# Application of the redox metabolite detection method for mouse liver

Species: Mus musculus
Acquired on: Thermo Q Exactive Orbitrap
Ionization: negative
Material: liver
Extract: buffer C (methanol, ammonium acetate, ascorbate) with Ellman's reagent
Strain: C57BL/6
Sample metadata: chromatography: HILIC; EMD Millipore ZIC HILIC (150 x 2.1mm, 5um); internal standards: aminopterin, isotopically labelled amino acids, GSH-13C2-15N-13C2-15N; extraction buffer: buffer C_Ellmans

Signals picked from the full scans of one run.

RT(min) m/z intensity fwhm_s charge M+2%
17.08 89.024 3.6e5 6 - -
17.11 116.929 2.9e5 17 - -
17.11 94.993 2.6e5 134 - -
17.11 96.977 6.0e4 11 - -
17.13 93.019 3.2e4 65 - -
17.16 135.971 3.1e5 26 - -
17.16 90.971 2.5e5 38 - -
17.16 162.958 3.3e4 21 - -
17.28 121.030 3.2e5 36 - -
17.28 162.961 1.2e5 44 - -
17.31 89.024 3.8e5 14 - -
17.31 101.061 1.5e5 143 - -
17.33 115.076 3.3e5 21 - -
17.33 176.942 3.5e4 125 - -
17.36 116.929 3.3e5 12 - -
17.36 396.961 1.2e5 3 - -
17.38 89.024 3.9e5 11 - -
17.41 328.925 1.5e5 214 - -
17.46 115.076 3.1e5 12 - -
17.48 92.025 3.0e4 17 - -
17.53 364.992 3.7e4 3 - -
17.53 306.986 2.1e5 3 1 8
17.53 257.982 8.2e4 3 - -
17.53 416.947 6.3e4 3 - -
17.56 89.024 3.3e5 5 - -
17.56 96.978 5.9e4 9 - -
17.58 162.961 1.1e5 20 - -
17.58 314.886 8.4e4 142 - -
17.66 254.919 1.3e5 181 - -
17.71 115.076 3.1e5 24 - -
17.71 94.993 3.0e5 12 - -
17.71 272.883 7.6e4 8 - -
17.71 96.977 5.5e4 6 - -
17.73 156.909 8.2e4 42 - -
17.76 220.147 3.5e4 8 - -
17.76 158.909 3.0e4 36 - -
17.78 195.906 6.8e4 155 - -
17.83 89.025 3.8e5 6 - -
17.83 168.961 4.1e4 154 - -
17.83 155.072 3.0e4 57 - -
17.86 94.993 3.1e5 6 - -
17.88 154.960 9.7e4 189 - -
17.96 306.986 4.7e5 6 1 10
17.96 153.997 4.3e5 9 1 5
17.96 250.948 2.1e5 160 - -
17.96 96.977 6.3e4 20 - -
17.96 152.989 5.3e4 9 - -
17.96 260.993 3.6e4 8 - -
17.99 257.982 2.0e5 8 1 27
17.99 169.992 1.1e5 18 - -
17.99 93.019 3.3e4 18 - -
17.99 343.968 3.3e4 5 - -
18.08 396.971 5.2e4 5 - -
18.09 306.985 3.3e5 6 - -
18.09 116.929 3.3e5 23 - -
18.09 135.971 2.9e5 29 - -
18.09 90.971 2.3e5 53 - -
18.09 416.947 1.1e5 7 - -
18.09 259.984 5.0e4 3 - -
18.14 115.076 3.0e5 35 - -
18.16 94.993 3.1e5 17 - -
18.21 194.906 3.8e5 157 - -
18.21 96.978 4.8e4 11 - -
18.21 332.897 3.3e4 11 - -
18.24 172.970 1.3e5 199 - -
18.29 135.971 2.9e5 9 - -
18.29 364.991 4.5e4 3 1 -
18.36 294.912 5.7e4 95 - -
18.39 89.024 3.5e5 8 - -
18.41 336.868 3.2e4 42 - -
18.49 100.986 2.2e5 95 - -
18.54 135.971 3.1e5 12 - -
18.54 96.977 5.6e4 27 - -
18.54 257.981 5.2e4 7 - -
18.54 364.991 4.3e4 5 - -
18.69 100.986 2.2e5 12 - -
18.69 354.879 5.6e4 166 - -
18.71 160.062 3.4e4 39 - -
18.74 376.861 5.5e4 50 1 -
18.84 89.024 4.0e5 15 1 -
18.84 115.076 3.0e5 18 - -
18.84 194.952 8.2e4 172 - -
18.87 111.045 3.0e4 139 - -
18.92 135.971 2.7e5 50 - -
18.92 96.977 5.6e4 11 - -
18.92 416.948 4.7e4 11 - -
18.94 116.929 3.9e5 80 - -
18.94 117.929 4.5e4 143 - -
18.97 94.993 3.2e5 17 - -
18.99 96.977 5.6e4 53 - -
19.07 146.966 7.4e4 66 - -
19.07 310.878 3.9e4 39 - -
19.09 100.986 3.1e5 21 - -
19.12 316.894 5.2e4 49 - -
19.14 328.879 1.0e5 54 - -
19.16 234.945 5.5e4 24 - -
19.17 244.906 5.0e4 45 - -
19.17 382.866 3.9e4 8 - -
19.17 300.917 3.4e4 27 - -
19.17 355.879 3.0e4 15 - -
19.22 394.851 7.4e4 21 - -
19.22 266.929 7.1e4 23 - -
19.22 200.958 6.1e4 81 - -
19.22 350.870 4.1e4 23 - -
19.22 93.019 3.0e4 14 - -
19.24 434.843 7.0e4 24 - -
19.27 291.895 1.0e5 17 - -
19.29 364.874 1.0e5 29 1 -
19.29 500.815 5.1e4 14 - -
19.29 356.885 4.2e4 14 - -
19.29 303.903 3.3e4 18 - -
19.29 391.868 3.3e4 6 - -
19.29 336.889 3.2e4 9 - -
19.29 606.780 3.1e4 16 - -
19.32 121.030 2.5e5 24 - -
19.32 311.891 6.9e4 41 - -
19.32 450.842 6.4e4 39 - -
19.32 257.982 6.0e4 4 - -
19.32 416.947 5.8e4 9 - -
19.34 306.985 8.7e4 5 - -
19.34 456.940 3.2e4 12 - -
19.34 417.856 8.3e4 26 - -
19.34 364.991 4.3e4 3 - -
19.34 409.867 3.8e4 15 - -
19.37 397.860 9.4e4 29 - -
19.39 175.025 4.3e5 12 - -
19.39 372.894 6.5e4 29 - -
19.39 306.922 6.1e4 56 - -
19.39 523.820 5.7e4 26 - -
19.39 134.986 5.3e4 78 - -
19.39 219.969 3.5e4 14 - -
19.42 344.878 1.1e5 34 - -
19.42 386.881 5.7e4 37 - -
19.42 503.824 3.6e4 40 - -
19.42 403.875 3.4e4 8 - -
19.44 478.858 5.6e4 43 - -
19.44 495.835 3.1e4 14 - -
19.47 506.832 4.1e5 40 1 -
19.47 682.771 4.4e4 31 - -
19.49 629.787 4.9e4 35 1 -
19.49 135.030 2.0e5 26 - -
19.49 576.803 4.8e4 39 - -
19.49 348.888 4.0e4 26 - -
19.49 768.739 3.4e4 11 - -
19.49 384.876 3.0e4 8 - -
19.52 684.782 3.4e4 14 - -
19.52 169.123 3.2e4 30 - -
19.54 439.863 6.6e4 20 - -
19.54 873.383 5.6e4 24 - -
19.54 772.249 4.2e4 11 - -
19.54 230.936 3.4e4 22 - -
19.54 470.838 3.2e4 18 - -
19.57 556.807 6.2e4 38 - -
19.57 864.724 5.3e4 33 - -
19.57 874.704 3.6e4 27 - -
19.59 666.282 4.9e4 26 - -
19.59 732.095 3.6e4 18 - -
19.61 609.790 4.3e4 40 - -
19.62 89.024 3.6e5 33 - -
19.62 559.816 2.0e5 32 - -
19.62 453.850 8.0e4 30 - -
19.62 758.759 5.6e4 32 - -
19.62 441.864 3.9e4 29 - -
19.62 739.262 3.9e4 27 2 -
19.62 295.907 3.0e4 30 - -
19.64 368.384 6.2e4 30 - -
19.64 546.824 3.2e5 38 - -
19.64 268.924 2.5e5 44 - -
19.64 791.744 1.9e5 27 - -
19.64 771.748 1.7e5 29 1 -
19.64 802.740 7.0e4 21 - -
19.64 895.373 5.9e4 21 - -
19.64 789.408 5.8e4 27 - -
19.64 754.088 4.3e4 24 - -
19.64 412.886 4.3e4 49 - -
19.64 696.774 3.1e4 8 - -
19.67 665.780 2.4e5 30 - -
19.67 877.713 1.2e5 27 - -
19.67 579.812 8.2e4 24 1 -
19.67 719.266 5.0e4 29 - -
19.67 735.753 4.8e4 33 - -
19.67 246.942 4.5e4 18 - -
19.67 335.900 4.1e4 40 - -
19.67 314.900 3.9e4 22 - -
19.67 715.756 3.9e4 38 - -
19.67 368.885 3.5e4 17 - -
19.67 825.231 3.4e4 14 2 -
19.67 101.989 3.0e4 30 - -
19.70 824.729 4.5e5 32 - -
19.70 632.795 2.5e5 30 - -
19.70 738.760 1.9e5 32 - -
19.70 897.709 1.3e5 23 - -
19.70 80.012 8.6e4 38 - -
19.70 838.063 7.3e4 17 - -
19.70 908.709 6.9e4 29 - -
19.70 970.688 4.5e4 30 - -
19.70 662.772 4.3e4 32 - -
19.70 526.828 4.2e4 20 - -
19.70 613.301 4.2e4 23 - -
19.70 966.016 3.8e4 9 - -
